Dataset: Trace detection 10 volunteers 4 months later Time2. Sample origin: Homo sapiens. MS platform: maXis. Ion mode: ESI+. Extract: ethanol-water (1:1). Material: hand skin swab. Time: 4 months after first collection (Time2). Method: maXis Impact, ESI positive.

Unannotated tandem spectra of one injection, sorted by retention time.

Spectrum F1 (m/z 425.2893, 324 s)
high (> 20 %): 425.2890	423.2429	423.1961	364.1454	341.1325	323.1211	305.1093	291.0746	215.0912	136.9248.

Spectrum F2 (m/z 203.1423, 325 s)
high (> 20 %): 203.1404	181.0900	179.0656	169.1092	128.9522. mid (5–20 %): 188.8060	188.1448	145.0178	143.9915	117.0735.

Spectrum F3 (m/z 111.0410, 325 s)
high (> 20 %): 100.0109	99.9062	98.9655	97.0288	97.0080	88.9997	88.0236	88.0055	79.9947	79.0208.

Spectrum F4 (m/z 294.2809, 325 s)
high (> 20 %): 294.2805. mid (5–20 %): 272.1506	265.2565	259.1954	235.2145	211.1030	198.1847	182.1922	154.1199	153.1208.

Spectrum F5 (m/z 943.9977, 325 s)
high (> 20 %): 943.9909	897.6078	887.3813	729.3224	541.2934	496.2287	387.2160	367.1841	359.0758	158.9654.

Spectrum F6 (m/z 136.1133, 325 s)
high (> 20 %): 136.1129. mid (5–20 %): 134.0966	108.0817.

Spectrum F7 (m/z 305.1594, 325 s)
high (> 20 %): 305.1597	301.1289	296.1420	290.1246	287.1297	254.9641	245.1550	219.1711	160.0576	136.9207.

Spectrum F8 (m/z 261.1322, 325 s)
high (> 20 %): 261.1315	203.1409	163.1123. mid (5–20 %): 247.0782	212.8706	201.0020	177.1612	135.0201	116.9744.

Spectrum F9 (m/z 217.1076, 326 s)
high (> 20 %): 217.1038	215.1590	194.1069	186.0351	184.0831	175.9870	160.0563.

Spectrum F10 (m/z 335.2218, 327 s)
high (> 20 %): 335.2204	319.7860	315.6567	299.1328	291.1800	183.1205	178.8766	175.0747	167.0605	91.0526.

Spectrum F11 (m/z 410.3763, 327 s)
high (> 20 %): 410.3752	376.3200. mid (5–20 %): 393.3491	377.3207	367.3680	348.3254	338.3423	333.3115. low (≤ 5 %): 350.3409	331.2973.

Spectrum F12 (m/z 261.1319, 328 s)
high (> 20 %): 261.1287	186.0868	161.0854	149.0407	133.0961. mid (5–20 %): 222.9202	221.0285	204.1463	203.1462	193.0576.

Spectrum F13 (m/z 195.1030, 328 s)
high (> 20 %): 195.0990	189.0414	167.0693	164.1231	125.1278	125.0989	105.0310	98.9794	95.0515	91.0524.

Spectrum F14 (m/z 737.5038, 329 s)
high (> 20 %): 737.4995. mid (5–20 %): 735.4201	687.7212	417.3242	338.1652	314.1772	311.1332	272.8178	210.1241	177.1163.

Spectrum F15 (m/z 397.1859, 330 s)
high (> 20 %): 386.1676	381.2245	352.1595	351.1512	333.1403	317.1367	315.1317	287.1900	173.0321	147.1178.

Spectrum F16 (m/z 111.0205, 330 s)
high (> 20 %): 109.0211	106.0124	100.0115	99.8665	88.0822	88.0231	88.0038	87.0040	79.0173. mid (5–20 %): 83.9096.

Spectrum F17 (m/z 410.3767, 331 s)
high (> 20 %): 410.3707	376.3203	338.3443. mid (5–20 %): 367.3673	350.3402	348.3268	343.8100	341.2770	280.2724	211.0953.

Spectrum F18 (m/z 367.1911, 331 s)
high (> 20 %): 365.2286	365.1912	338.1834	312.2645	269.1746	247.0941	237.1233	193.1434	161.0526	81.0323.

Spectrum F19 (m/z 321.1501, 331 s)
high (> 20 %): 321.1487	315.0773	285.2135	275.2029	178.9965	160.9995	97.1014	91.0543	85.1024	83.0847.

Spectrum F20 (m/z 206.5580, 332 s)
high (> 20 %): 196.1234	184.1859	178.9999	167.0658	167.0092	160.9943	131.9757	125.9897	114.0888	105.0309.

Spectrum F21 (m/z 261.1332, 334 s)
high (> 20 %): 261.1299. mid (5–20 %): 239.1100	230.1026	229.0953	221.2295	203.0160	201.9880	173.1497	147.1201	82.0260.

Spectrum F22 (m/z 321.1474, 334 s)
high (> 20 %): 321.1476	277.1076. mid (5–20 %): 319.1678	303.1847	294.1282	290.0636	287.2065	265.0856	251.0830	85.0271.

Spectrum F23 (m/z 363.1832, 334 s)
high (> 20 %): 363.1793	321.1483	284.2216	283.2221	229.0543	226.1108	175.0378	99.1140. mid (5–20 %): 276.0981	136.9254.

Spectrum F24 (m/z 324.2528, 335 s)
high (> 20 %): 324.2504. mid (5–20 %): 322.1412	317.1445	307.2029	305.1684	226.9093	221.0933	170.0811	113.0621	85.1005.

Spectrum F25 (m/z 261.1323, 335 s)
high (> 20 %): 261.1306. mid (5–20 %): 239.1315	235.1138	222.1777	220.9454	211.0943	201.9851	151.0762	143.0782	107.0887.

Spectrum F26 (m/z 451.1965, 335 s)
high (> 20 %): 451.1927	449.2940	399.6742	321.1574	199.1671. mid (5–20 %): 447.1433	380.1794	337.0933	249.9583	177.1373.

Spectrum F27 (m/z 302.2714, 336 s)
high (> 20 %): 226.2161. mid (5–20 %): 302.2706	284.2943	227.2184. low (≤ 5 %): 284.0216	244.9153	236.1038	228.2318	147.1130	120.0991.

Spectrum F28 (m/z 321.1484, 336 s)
high (> 20 %): 321.1477	319.1419	310.2421	277.2172	255.1455	169.0213. mid (5–20 %): 257.2224	245.0648	239.0979	149.0164.

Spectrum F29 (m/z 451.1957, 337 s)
high (> 20 %): 451.1960	449.2908	439.7176	436.0486	398.6925	388.1451	337.0960	242.1171	177.1216	173.0975.

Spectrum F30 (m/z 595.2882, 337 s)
high (> 20 %): 595.2833	593.3687	592.3727	577.2592	415.2200	412.0070	324.2558	321.1531	313.2801	299.1983.
